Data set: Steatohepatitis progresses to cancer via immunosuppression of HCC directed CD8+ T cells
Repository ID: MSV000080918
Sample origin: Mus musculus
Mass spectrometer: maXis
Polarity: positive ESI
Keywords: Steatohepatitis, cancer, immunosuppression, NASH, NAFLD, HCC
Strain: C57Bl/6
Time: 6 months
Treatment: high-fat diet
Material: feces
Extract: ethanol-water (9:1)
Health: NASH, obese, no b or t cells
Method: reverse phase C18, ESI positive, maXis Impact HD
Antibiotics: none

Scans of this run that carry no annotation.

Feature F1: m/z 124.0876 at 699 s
Weak [≤ 5 %] | 107.059
Strong [> 30 %] | 124.088

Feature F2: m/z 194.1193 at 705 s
Weak [≤ 5 %] | 124.096	130.886	137.072
Medium [5–30 %] | 120.053	130.966	135.043	176.109	177.104
Strong [> 30 %] | 194.123

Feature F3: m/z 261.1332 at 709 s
Medium [5–30 %] | 82.023	184.957	189.007	219.143	225.125	239.999	240.869
Strong [> 30 %] | 261.131

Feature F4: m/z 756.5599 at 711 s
Weak [≤ 5 %] | 95.088	117.065	140.113	184.166	185.082	343.266	362.291	462.261	480.281	481.275	503.343	753.459	754.398
Medium [5–30 %] | 125.001	163.192	754.475	754.561
Strong [> 30 %] | 184.075	756.562

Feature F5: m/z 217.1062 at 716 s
Medium [5–30 %] | 80.948	146.073	176.083	176.954	182.133	189.116	190.111	200.128
Strong [> 30 %] | 217.106

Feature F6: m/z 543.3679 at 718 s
Weak [≤ 5 %] | 83.059	166.975	171.012	171.118	193.082	239.242	263.215	268.151	309.284	387.151	398.187	523.453	541.570
Medium [5–30 %] | 184.890	231.177	234.087	371.197	445.358	540.540	541.382	541.421
Strong [> 30 %] | 543.369

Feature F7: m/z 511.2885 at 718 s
Medium [5–30 %] | 139.076	151.109	183.903	210.121	256.271	270.320	317.260	334.993	341.311	377.258	378.866	418.813	463.382	464.397	508.362	509.319	509.365	509.545	511.286
Strong [> 30 %] | 142.940	508.575	509.581

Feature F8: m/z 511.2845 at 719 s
Weak [≤ 5 %] | 81.070	101.071	148.988	185.131	228.237	279.232	429.261	492.455
Medium [5–30 %] | 122.094	129.059	144.934	160.951	283.269	306.963	459.101	463.389	508.545	509.312	509.583	511.286
Strong [> 30 %] | 142.940	508.584

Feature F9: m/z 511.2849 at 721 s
Weak [≤ 5 %] | 171.121	189.991	190.879	256.267	283.223	283.271	307.252	326.257	442.349	491.464	498.884	508.200	509.501
Medium [5–30 %] | 144.940	160.949	274.272	509.564	509.597
Strong [> 30 %] | 142.940	508.578	509.316

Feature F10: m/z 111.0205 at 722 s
Medium [5–30 %] | 83.995	88.999	99.116	101.010	107.014	107.869	108.930
Strong [> 30 %] | 88.004	97.012	100.012	106.016	109.019

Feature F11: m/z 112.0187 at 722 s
Medium [5–30 %] | 79.994	89.003	96.986	99.008	100.010	101.009	107.014	110.017
Strong [> 30 %] | 88.001	97.011	98.008	106.014	109.018

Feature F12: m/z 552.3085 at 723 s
Weak [≤ 5 %] | 143.190	207.178	215.042	439.288	511.199	517.463
Medium [5–30 %] | 142.917	144.933	160.950	265.222	304.215	509.312	510.324	512.288	513.298	529.209	529.289	534.123	549.394	550.622
Strong [> 30 %] | 142.939	511.285

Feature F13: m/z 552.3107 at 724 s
Medium [5–30 %] | 136.124	201.092	224.956	276.941	282.284	331.298	355.433	488.338	509.323	512.283	513.236	515.797	526.496	529.293	536.524	539.506	549.281	549.382	550.341	550.643
Strong [> 30 %] | 142.939	511.286

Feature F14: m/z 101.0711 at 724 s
Weak [≤ 5 %] | 100.572	101.033
Medium [5–30 %] | 100.076	100.509
Strong [> 30 %] | 101.071

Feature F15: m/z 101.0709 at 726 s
Weak [≤ 5 %] | 101.540
Medium [5–30 %] | 100.076
Strong [> 30 %] | 101.071

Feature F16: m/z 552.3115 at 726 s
Medium [5–30 %] | 144.935	160.951	211.109	215.181	282.269	313.282	367.731	445.149	498.328	509.310	512.292	513.285	521.431	529.288	529.489	549.389	549.444	550.324	550.403	550.627
Strong [> 30 %] | 142.938	511.286

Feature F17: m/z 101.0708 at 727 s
Medium [5–30 %] | 100.075	100.511
Strong [> 30 %] | 101.071

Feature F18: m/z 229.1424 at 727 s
Weak [≤ 5 %] | 211.119
Medium [5–30 %] | 115.961	125.095	146.097	148.086	184.886	198.091
Strong [> 30 %] | 229.143

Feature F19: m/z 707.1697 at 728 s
Medium [5–30 %] | 149.047	184.079	223.067	225.060	283.034	285.010	299.064	300.068	301.076	313.277	355.067	356.074	357.067	361.030	371.103	372.100	373.103	447.120	704.217	705.432	705.474
Strong [> 30 %] | 707.169

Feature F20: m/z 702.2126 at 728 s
Medium [5–30 %] | 167.058	224.068	281.049	283.031	297.084	298.080	360.032	446.114	447.118	698.957
Strong [> 30 %] | 223.066	225.048	285.012	299.063	355.072	356.071	359.030	371.104	372.103	373.102	429.094	445.116

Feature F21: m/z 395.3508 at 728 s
Weak [≤ 5 %] | 334.353	377.265
Medium [5–30 %] | 101.074	111.117	167.041	195.125	203.023	211.092	212.009	213.056	224.109	262.174	301.103	321.321	363.258	393.210
Strong [> 30 %] | 395.348

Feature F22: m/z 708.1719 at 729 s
Medium [5–30 %] | 168.059	225.063	267.013	285.008	299.068	300.071	301.064	303.065	313.275	357.072	369.359	373.124	374.095	445.124	448.128	571.446	690.546	704.482	705.440	705.527	706.485
Strong [> 30 %] | 708.174

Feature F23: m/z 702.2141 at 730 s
Medium [5–30 %] | 224.062	281.051	285.014	297.088	300.068	356.070	357.068	372.105	373.104	447.117	559.467	698.453	699.487	702.222
Strong [> 30 %] | 223.067	225.045	299.064	355.073	359.028	371.104	429.090	445.118

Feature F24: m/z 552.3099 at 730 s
Weak [≤ 5 %] | 123.122	161.133	189.093	232.992	248.150	266.234	316.315	338.866
Medium [5–30 %] | 95.011	144.934	160.950	371.096	509.320	512.288	513.306	529.292	549.326	549.391	550.393	550.626
Strong [> 30 %] | 142.939	511.282

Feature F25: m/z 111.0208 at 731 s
Medium [5–30 %] | 78.998	88.005	98.012	100.016
Strong [> 30 %] | 97.010	106.015	109.021

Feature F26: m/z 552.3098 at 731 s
Weak [≤ 5 %] | 135.981	172.102	203.180	238.077	272.250	285.999	313.277	324.088	529.009	534.463	550.441
Medium [5–30 %] | 106.066	247.211	265.262	511.240	512.288	529.288	549.372	549.407	550.637
Strong [> 30 %] | 142.939	511.285

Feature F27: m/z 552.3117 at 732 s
Weak [≤ 5 %] | 149.133	431.189	512.788	514.297	549.850
Medium [5–30 %] | 140.152	160.949	267.119	300.310	511.211	512.246	512.288	529.001	529.294	548.695	549.359	549.394	550.395	550.622	550.663
Strong [> 30 %] | 142.940	511.290

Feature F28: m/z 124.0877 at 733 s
Weak [≤ 5 %] | 107.063
Strong [> 30 %] | 124.087

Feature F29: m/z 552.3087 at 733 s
Medium [5–30 %] | 84.041	123.117	143.939	160.949	185.136	185.994	231.165	277.158	403.368	510.980	511.854	512.295	513.286	529.287	534.479	549.389	549.450	550.332	550.550	550.643
Strong [> 30 %] | 142.940	511.283

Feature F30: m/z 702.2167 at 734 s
Medium [5–30 %] | 297.091	357.083	360.037	374.109	429.083	435.287	446.125	447.119
Strong [> 30 %] | 184.080	223.063	225.044	281.053	285.017	299.063	300.067	301.067	355.076	356.070	359.025	371.102	445.124	699.511

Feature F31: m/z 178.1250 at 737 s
Medium [5–30 %] | 119.053	136.084	138.101	151.079	155.977
Strong [> 30 %] | 178.125

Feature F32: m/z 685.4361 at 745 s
Weak [≤ 5 %] | 85.064	104.071	160.123	184.076	200.250	235.177	308.205	312.860	367.189	379.235	386.299	448.295	551.335	554.860	563.484	647.454	667.500	667.527	682.451
Medium [5–30 %] | 683.477	683.527
Strong [> 30 %] | 685.437

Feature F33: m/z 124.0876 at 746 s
Weak [≤ 5 %] | 76.911
Strong [> 30 %] | 124.087

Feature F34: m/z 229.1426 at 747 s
Weak [≤ 5 %] | 90.977	107.062	111.035	172.084	173.068	182.124	182.899	186.946	188.114	190.108	190.908	211.116
Medium [5–30 %] | 163.966	169.096	184.888	186.983	189.100
Strong [> 30 %] | 229.143

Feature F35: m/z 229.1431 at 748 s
Weak [≤ 5 %] | 84.016	148.087	184.890	189.114	190.118	202.901	212.126
Medium [5–30 %] | 99.081	119.979	142.990	145.956	149.071	161.079	172.074	186.072	186.982	189.077	206.987
Strong [> 30 %] | 229.144

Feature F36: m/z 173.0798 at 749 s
Weak [≤ 5 %] | 126.132	130.059	151.938
Medium [5–30 %] | 87.083	91.054	129.979
Strong [> 30 %] | 173.078

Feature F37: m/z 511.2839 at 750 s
Weak [≤ 5 %] | 489.802	490.475
Medium [5–30 %] | 160.950	508.588	509.552	509.582	511.286
Strong [> 30 %] | 142.939

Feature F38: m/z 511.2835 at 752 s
Weak [≤ 5 %] | 123.123	143.943	144.930	173.860	236.235	288.040	348.144	492.362	494.492
Medium [5–30 %] | 160.948	508.585	509.555	509.588	511.283
Strong [> 30 %] | 142.939

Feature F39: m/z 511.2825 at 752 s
Medium [5–30 %] | 160.949	508.548	508.581	509.552
Strong [> 30 %] | 142.940	511.285

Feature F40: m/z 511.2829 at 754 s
Weak [≤ 5 %] | 144.938	509.559
Medium [5–30 %] | 160.947	508.540	508.580	509.588	511.284
Strong [> 30 %] | 142.939

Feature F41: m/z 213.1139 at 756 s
Weak [≤ 5 %] | 127.072
Medium [5–30 %] | 129.043	130.090	145.042	153.057	160.097	172.052
Strong [> 30 %] | 213.116

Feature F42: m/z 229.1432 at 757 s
Medium [5–30 %] | 121.975	131.062	146.989	148.088	149.078	165.963	183.976	184.880	185.889	187.992	188.125	190.883	200.113
Strong [> 30 %] | 229.142

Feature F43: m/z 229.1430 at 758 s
Medium [5–30 %] | 146.957	159.973	168.975	172.081	175.015	184.896	211.136	213.119
Strong [> 30 %] | 229.144

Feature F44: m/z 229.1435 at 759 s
Weak [≤ 5 %] | 189.115
Medium [5–30 %] | 109.102	148.092	158.811	184.034	185.885	188.097
Strong [> 30 %] | 229.144

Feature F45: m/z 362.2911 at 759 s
Weak [≤ 5 %] | 79.054
Medium [5–30 %] | 107.067
Strong [> 30 %] | 106.066

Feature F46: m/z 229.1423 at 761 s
Weak [≤ 5 %] | 137.967	210.156
Medium [5–30 %] | 109.077	119.984	132.962	145.954	150.070	184.890	186.983
Strong [> 30 %] | 229.143

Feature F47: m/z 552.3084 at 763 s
Weak [≤ 5 %] | 142.054	198.974	251.188	268.007	294.082	297.065	515.427	549.183	549.341	549.374	550.464
Medium [5–30 %] | 160.957	255.234	282.319	506.291	512.278	529.298	536.515	550.597	550.627
Strong [> 30 %] | 142.939	511.284

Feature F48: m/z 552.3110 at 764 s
Weak [≤ 5 %] | 95.087	144.942	163.107	197.154	235.209	282.316	284.323	421.668	488.365	533.481	549.459	550.421	550.586
Medium [5–30 %] | 160.955	283.281	511.193	512.281	513.278	529.290	550.635
Strong [> 30 %] | 142.941	511.288

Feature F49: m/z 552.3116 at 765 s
Weak [≤ 5 %] | 187.153	223.075	271.286	288.200	291.164	355.059	511.736	515.380	520.472	530.300	537.003	543.777
Medium [5–30 %] | 144.931	160.951	512.280	513.268	529.294	550.638
Strong [> 30 %] | 142.940	511.288

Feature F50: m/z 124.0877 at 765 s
Weak [≤ 5 %] | 84.056
Strong [> 30 %] | 124.088

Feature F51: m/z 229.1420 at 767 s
Weak [≤ 5 %] | 185.121
Medium [5–30 %] | 80.946	115.969	130.062	142.997	149.079	159.969	163.963	169.976	182.119	184.121	189.110
Strong [> 30 %] | 229.144

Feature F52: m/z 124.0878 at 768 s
Weak [≤ 5 %] | 107.065
Strong [> 30 %] | 124.088

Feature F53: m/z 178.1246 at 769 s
Medium [5–30 %] | 111.089	119.049	150.090	162.085	162.108
Strong [> 30 %] | 178.125

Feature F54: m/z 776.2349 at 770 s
Medium [5–30 %] | 282.056	356.069	446.115	503.104
Strong [> 30 %] | 184.073	223.067	225.048	267.000	281.052	285.009	297.084	299.067	300.068	342.022	355.072	359.030	371.102	372.105	373.093	429.094	445.119	447.113

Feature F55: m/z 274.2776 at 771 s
Weak [≤ 5 %] | 254.246
Medium [5–30 %] | 137.062	221.127	252.042	256.140	256.266
Strong [> 30 %] | 274.279

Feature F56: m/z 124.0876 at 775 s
Weak [≤ 5 %] | 83.059
Strong [> 30 %] | 124.087

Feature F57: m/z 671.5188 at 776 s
Weak [≤ 5 %] | 248.175	263.176	369.361	496.838	513.010	654.526	668.480
Medium [5–30 %] | 87.039	101.071	108.087	176.071	261.231	354.214	364.265	610.288	618.081	667.678	669.339	669.416	669.958
Strong [> 30 %] | 669.502	671.516

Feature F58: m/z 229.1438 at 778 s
Medium [5–30 %] | 145.957	146.078	148.087	160.114	162.052	163.967	173.117	186.986	187.977	190.125
Strong [> 30 %] | 229.145

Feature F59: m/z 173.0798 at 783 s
Medium [5–30 %] | 126.131	130.059	131.063	151.943
Strong [> 30 %] | 173.079

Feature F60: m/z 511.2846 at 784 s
Weak [≤ 5 %] | 99.117	101.887	126.018	140.143	140.991	254.145	256.265	256.305	409.042	476.261	496.297	508.288	509.373	509.547
Medium [5–30 %] | 144.935	160.952	474.456	492.477	508.548	508.603
Strong [> 30 %] | 142.940	511.287

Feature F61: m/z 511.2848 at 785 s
Weak [≤ 5 %] | 115.073	169.159	260.087	264.265	282.326	426.797	462.406	508.867	509.301
Medium [5–30 %] | 144.937	160.950	256.264	265.274	275.049	378.279	381.226	508.539	508.596	509.549	509.583	511.282
Strong [> 30 %] | 142.939

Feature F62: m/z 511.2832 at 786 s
Weak [≤ 5 %] | 142.915	162.949	252.272	344.962	349.188	474.470	494.414	508.486	508.762	509.602
Medium [5–30 %] | 144.930	160.945	264.265	282.286	323.143	492.483	508.365	508.551	508.586	509.536	511.286
Strong [> 30 %] | 142.940

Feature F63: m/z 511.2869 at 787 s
Weak [≤ 5 %] | 126.025	133.108	134.017	144.935	164.920	264.146	325.042	341.316	394.799	410.402	450.410	509.279	509.492
Medium [5–30 %] | 160.948	168.080	236.238	492.476	493.489	509.550	511.286
Strong [> 30 %] | 142.939	508.554
